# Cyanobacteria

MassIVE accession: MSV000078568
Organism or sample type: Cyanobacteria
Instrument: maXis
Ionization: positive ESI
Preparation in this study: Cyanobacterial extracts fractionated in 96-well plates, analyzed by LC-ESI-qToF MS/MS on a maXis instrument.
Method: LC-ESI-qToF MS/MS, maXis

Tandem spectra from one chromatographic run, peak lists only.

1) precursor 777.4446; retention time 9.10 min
[127.0331] 11; [129.0669] 12; [158.9665] 13; [191.1407] 10; [313.2740] 25; [327.9326] 11; [335.1042] 12; [338.2888] 11; [341.1649] 12; [349.2224] 12; [368.1013] 11; [423.6747] 11; [426.3377] 10; [431.2256] 11; [445.2497] 10; [572.4528] 11; [613.4962] 12; [657.4915] 18; [760.4774] 13; [773.5222] 11; [775.5919] 15; [777.4395] 100

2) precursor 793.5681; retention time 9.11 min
[145.0972] 8; [177.1475] 8; [181.0871] 8; [192.9529] 8; [226.9671] 7; [242.9263] 8; [248.1533] 7; [262.2725] 8; [264.9255] 8; [383.9474] 8; [403.2468] 8; [422.2585] 7; [431.3082] 8; [531.2085] 8; [532.3100] 8; [536.6168] 7; [587.3777] 7; [627.3785] 9; [650.3984] 8; [692.4874] 8; [712.7615] 9; [793.5612] 100

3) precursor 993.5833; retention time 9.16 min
[148.0782] 9; [363.0887] 12; [423.2763] 11; [477.1547] 12; [535.2657] 17; [659.3592] 13; [660.3635] 15; [731.3799] 10; [799.4448] 12; [825.4502] 10; [865.4865] 26; [866.4896] 15; [905.5316] 9; [905.5527] 12; [906.5238] 10; [935.5576] 11; [947.5266] 29; [948.5437] 23; [949.5316] 14; [975.5577] 9; [977.5740] 10; [993.5735] 100

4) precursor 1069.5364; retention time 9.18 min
[330.7394] 10; [343.0058] 7; [377.2112] 6; [405.2281] 8; [462.2589] 7; [494.3434] 7; [533.2490] 20; [535.0325] 8; [535.2706] 100; [535.3916] 9; [536.2661] 71; [536.3961] 7; [537.2785] 9; [683.3943] 8; [715.1926] 6; [731.2014] 7; [743.1494] 8; [879.0009] 7; [933.5007] 7; [1020.9137] 8; [1026.7280] 6; [1043.0358] 7

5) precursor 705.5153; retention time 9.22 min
[149.1287] 5; [175.1164] 5; [347.1920] 5; [366.7892] 6; [383.1565] 5; [397.2665] 5; [430.9112] 11; [478.2101] 5; [496.7581] 5; [507.3226] 6; [537.7798] 5; [593.8016] 5; [620.2656] 5; [661.4222] 5; [665.9212] 5; [686.4780] 7; [702.7759] 5; [703.1295] 5; [703.3886] 9; [703.4301] 7; [703.6181] 8; [705.5097] 100

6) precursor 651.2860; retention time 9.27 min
[221.1428] 7; [277.1844] 7; [401.7253] 7; [496.2873] 7; [500.2235] 7; [501.2215] 9; [502.2353] 10; [505.2550] 10; [506.2584] 8; [520.2858] 7; [524.9833] 7; [535.2262] 12; [536.2416] 10; [546.2260] 6; [563.2260] 11; [564.2712] 53; [565.2756] 29; [577.2483] 6; [585.1847] 6; [629.8683] 7; [648.1012] 6; [651.2777] 100

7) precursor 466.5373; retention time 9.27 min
[113.1030] 6; [133.0633] 6; [147.1131] 7; [153.0870] 7; [177.1580] 6; [197.0327] 6; [199.0016] 7; [200.0249] 5; [201.0029] 5; [236.1434] 7; [242.2876] 5; [251.1028] 6; [262.9207] 7; [305.6711] 5; [358.2886] 6; [379.0529] 6; [404.3545] 5; [423.2936] 7; [443.1521] 7; [446.3715] 6; [447.2297] 5; [466.5338] 100

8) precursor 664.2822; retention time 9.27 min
[95.0837] 10; [420.0934] 9; [421.2486] 9; [424.2236] 11; [461.2488] 9; [461.3173] 9; [475.8359] 10; [476.2463] 9; [503.2477] 16; [531.3825] 9; [550.8175] 9; [560.2657] 15; [564.8255] 9; [574.2205] 9; [577.2523] 20; [586.2850] 10; [604.2477] 13; [656.7787] 12; [661.4838] 100; [662.4844] 68; [662.7191] 9; [664.2748] 42

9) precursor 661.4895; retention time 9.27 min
[183.1228] 6; [185.1268] 6; [245.1337] 6; [274.1989] 6; [300.2323] 6; [420.3259] 7; [466.2362] 8; [490.2755] 6; [496.7707] 6; [539.4412] 6; [548.2560] 7; [553.2305] 6; [560.2682] 6; [562.2529] 9; [577.2615] 8; [588.2653] 8; [593.2722] 6; [604.2424] 10; [619.2439] 6; [644.4122] 8; [659.3644] 11; [661.4863] 100

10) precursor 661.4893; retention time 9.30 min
[226.9491] 4; [246.8600] 4; [263.1208] 5; [284.8434] 5; [304.2461] 4; [313.2758] 5; [320.8603] 4; [357.1519] 5; [431.7381] 6; [451.2120] 5; [452.2018] 4; [459.2933] 5; [494.5641] 9; [509.8041] 4; [536.2248] 4; [539.5160] 6; [579.4167] 4; [628.3958] 5; [642.5392] 5; [646.3741] 4; [659.4019] 6; [661.4842] 100

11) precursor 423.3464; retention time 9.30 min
[152.9418] 10; [168.0977] 11; [188.0958] 9; [206.0028] 9; [220.9328] 12; [264.8866] 11; [288.9207] 11; [304.7184] 13; [354.2765] 14; [355.2774] 8; [381.7781] 13; [385.2197] 9; [408.2903] 9; [421.2242] 8; [421.2934] 9; [421.7473] 13; [423.3458] 100

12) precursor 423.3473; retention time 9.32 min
[106.9183] 3; [152.9542] 4; [152.9813] 3; [158.0645] 3; [206.0773] 4; [216.9251] 3; [216.9837] 3; [220.1498] 3; [222.9285] 3; [223.0950] 3; [253.1605] 3; [291.2074] 3; [295.1333] 4; [311.1134] 5; [315.2132] 3; [331.2151] 5; [346.7129] 4; [349.2487] 3; [360.1942] 4; [392.6859] 6; [421.2799] 5; [423.3438] 100

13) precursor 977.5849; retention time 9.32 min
[137.0930] 7; [226.9525] 13; [313.0789] 7; [331.2934] 8; [361.3434] 9; [362.9455] 8; [371.2471] 8; [372.2756] 7; [398.0165] 7; [404.1870] 7; [430.9945] 7; [485.3177] 7; [566.8953] 8; [615.8172] 7; [659.3723] 19; [660.3658] 9; [696.8735] 8; [720.3275] 9; [739.4643] 7; [974.5018] 10; [975.5598] 54; [977.5735] 100

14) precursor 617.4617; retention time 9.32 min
[120.0434] 5; [173.1571] 6; [277.1370] 6; [319.1797] 6; [350.1531] 7; [388.8499] 6; [392.1536] 6; [464.2036] 6; [481.2485] 7; [485.2519] 5; [496.3633] 5; [510.6813] 5; [517.2737] 6; [536.9262] 5; [545.2550] 6; [551.3556] 8; [557.8896] 5; [579.3838] 5; [614.4279] 6; [614.5058] 6; [615.2368] 5; [617.4580] 100

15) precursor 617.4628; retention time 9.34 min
[135.1195] 5; [142.0567] 5; [225.1631] 5; [288.2299] 5; [293.0174] 6; [314.2742] 5; [326.1947] 6; [335.7099] 6; [357.2542] 6; [359.1263] 5; [435.2198] 5; [469.3642] 5; [472.2144] 5; [527.3448] 6; [547.1348] 5; [594.8939] 5; [613.5331] 5; [614.2038] 6; [614.3389] 5; [615.2549] 6; [615.7585] 5; [617.4577] 100

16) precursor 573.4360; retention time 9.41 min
[111.0467] 10; [147.1158] 10; [179.0841] 7; [193.1245] 8; [224.1427] 8; [301.0161] 11; [302.8941] 9; [324.0949] 8; [338.9154] 9; [339.2709] 8; [366.0768] 11; [381.8875] 8; [437.2523] 8; [455.2762] 8; [507.2196] 8; [533.7764] 7; [549.3199] 9; [552.4077] 8; [554.4773] 7; [560.3746] 8; [571.5109] 9; [573.4348] 100

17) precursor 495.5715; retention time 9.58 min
[226.9497] 44; [240.2692] 9; [283.1768] 9; [288.9185] 20; [294.9555] 9; [339.1514] 11; [339.2233] 10; [357.6678] 10; [362.9276] 15; [364.3537] 10; [409.1922] 10; [416.2032] 12; [423.2165] 9; [453.3439] 9; [459.7888] 11; [476.3393] 10; [488.2643] 11; [489.7784] 9; [493.3395] 13; [493.4609] 10; [493.5536] 13; [495.5666] 100

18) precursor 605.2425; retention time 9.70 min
[195.0657] 6; [199.2183] 7; [345.2287] 7; [424.9177] 7; [432.2354] 8; [439.3053] 7; [442.1523] 7; [446.2465] 15; [451.2467] 6; [454.6821] 6; [474.2667] 8; [477.2708] 9; [478.2358] 16; [479.2409] 10; [480.2379] 8; [486.1954] 7; [500.2068] 6; [501.2254] 10; [502.2376] 33; [503.2431] 21; [603.4126] 24; [605.2394] 100

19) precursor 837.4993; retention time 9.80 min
[191.0830] 5; [226.9486] 8; [226.9822] 7; [237.1111] 5; [259.2130] 5; [349.1963] 6; [430.9023] 5; [444.2257] 6; [498.9133] 6; [512.2985] 5; [583.3523] 5; [587.3843] 5; [634.9090] 5; [661.4632] 19; [663.4680] 8; [678.4963] 5; [703.4799] 7; [761.4198] 5; [805.4347] 6; [805.4826] 5; [835.4800] 9; [837.4928] 100

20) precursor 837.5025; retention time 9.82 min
[158.9692] 2; [164.0353] 2; [195.0711] 2; [226.9502] 4; [349.1961] 14; [350.2066] 5; [353.2289] 2; [363.2681] 2; [405.2173] 2; [430.9084] 3; [438.2726] 2; [466.5224] 3; [511.2847] 6; [566.8884] 4; [581.2568] 5; [661.4665] 6; [662.4676] 6; [702.8598] 5; [703.4736] 3; [835.4855] 3; [835.6031] 2; [837.4948] 100

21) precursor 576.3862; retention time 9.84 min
[200.9525] 14; [216.9252] 10; [219.1617] 14; [223.1367] 9; [226.9490] 11; [236.1224] 12; [266.1486] 11; [288.9263] 13; [294.3202] 10; [335.2213] 12; [353.0943] 9; [364.7111] 11; [380.3024] 10; [399.2606] 10; [448.2119] 16; [450.2663] 13; [467.3051] 10; [512.1354] 10; [573.3973] 24; [574.2455] 10; [574.4089] 21; [576.3849] 100

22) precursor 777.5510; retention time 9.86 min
[149.1262] 5; [158.9596] 4; [175.1322] 4; [203.0570] 5; [260.1304] 5; [445.2921] 4; [487.2796] 4; [497.3078] 9; [498.3172] 5; [521.3096] 14; [522.2923] 5; [523.3026] 8; [523.6487] 4; [576.4938] 5; [583.1555] 4; [623.2928] 5; [646.2231] 5; [722.1876] 5; [774.4088] 4; [775.4449] 5; [775.5049] 5; [777.5480] 100

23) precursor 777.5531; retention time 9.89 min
[140.0732] 6; [147.1252] 7; [220.9536] 6; [226.9580] 9; [244.0754] 7; [262.9208] 6; [309.1363] 6; [313.2769] 8; [354.2541] 6; [436.3949] 7; [497.3069] 21; [498.3072] 9; [500.3572] 7; [507.1921] 7; [521.2189] 8; [521.3118] 11; [522.2191] 6; [522.3737] 6; [764.4265] 6; [773.5664] 7; [775.8322] 6; [777.5463] 100

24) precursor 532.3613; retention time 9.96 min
[144.1377] 6; [160.0301] 10; [173.0526] 8; [217.1394] 7; [226.9568] 7; [235.1266] 7; [318.1534] 8; [345.2399] 7; [370.2896] 7; [402.2332] 8; [406.2067] 7; [423.2252] 6; [465.2849] 11; [466.4024] 8; [489.8142] 9; [492.3370] 7; [521.8705] 7; [529.4074] 7; [530.3588] 11; [530.4121] 12; [530.5178] 17; [532.3597] 100

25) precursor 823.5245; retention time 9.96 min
[109.1006] 9; [161.1070] 11; [185.0812] 9; [226.9470] 11; [230.9399] 10; [242.9269] 9; [349.2008] 20; [466.5314] 10; [467.2151] 17; [467.5336] 9; [497.3052] 14; [498.3303] 12; [567.2797] 19; [568.2790] 9; [749.8280] 11; [764.6374] 11; [786.5034] 9; [814.8416] 9; [820.4988] 9; [820.9720] 10; [821.5554] 12; [823.5177] 100

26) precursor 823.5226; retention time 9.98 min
[97.0365] 4; [191.1135] 3; [226.9496] 5; [277.1770] 6; [349.1950] 9; [354.2659] 3; [421.1800] 3; [443.7020] 3; [477.3185] 3; [497.2990] 8; [498.3157] 8; [512.3427] 3; [549.2922] 3; [567.2747] 6; [621.4462] 3; [659.5118] 4; [665.5364] 3; [699.4666] 3; [820.6232] 3; [821.5316] 4; [821.9868] 3; [823.5168] 100

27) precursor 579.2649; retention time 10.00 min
[157.0578] 10; [200.1520] 9; [213.1311] 9; [233.9712] 11; [239.1414] 13; [271.0512] 9; [355.2893] 9; [430.9163] 9; [474.2232] 9; [487.2125] 19; [533.2172] 13; [534.2246] 19; [545.4692] 9; [547.3720] 8; [548.3364] 10; [551.2229] 14; [552.2297] 16; [575.5388] 9; [576.3897] 20; [576.5320] 9; [577.5262] 10; [579.2586] 100

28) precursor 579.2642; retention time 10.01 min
[111.1158] 7; [129.0579] 8; [149.1286] 9; [156.9928] 8; [193.1991] 8; [288.9261] 8; [301.2163] 8; [308.8993] 8; [374.8722] 8; [413.3089] 7; [420.2407] 8; [448.2199] 13; [456.3255] 8; [487.2149] 10; [488.2190] 8; [493.2199] 7; [533.2245] 13; [551.2250] 40; [552.2244] 10; [576.4077] 16; [576.8829] 11; [579.2622] 100

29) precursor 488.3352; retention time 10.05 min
[181.1945] 8; [208.0593] 7; [210.1171] 8; [226.9495] 7; [260.8855] 8; [265.8954] 9; [293.1604] 7; [316.8020] 8; [337.2031] 8; [338.6774] 9; [441.2845] 7; [450.9888] 7; [468.3874] 8; [470.4010] 7; [479.8091] 7; [482.1880] 7; [485.3430] 13; [485.9364] 9; [486.2743] 8; [486.3473] 10; [486.3881] 18; [488.3298] 100

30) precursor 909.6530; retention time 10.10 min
[147.0677] 7; [226.9480] 16; [264.0782] 7; [301.2204] 9; [338.2202] 6; [361.1399] 7; [430.9128] 11; [494.5555] 6; [495.5710] 6; [500.9333] 8; [634.8776] 11; [704.4138] 8; [704.6199] 8; [740.3158] 7; [771.8371] 7; [838.8400] 8; [890.3391] 7; [893.5787] 8; [895.6912] 9; [905.5864] 9; [905.7055] 9; [909.6498] 100
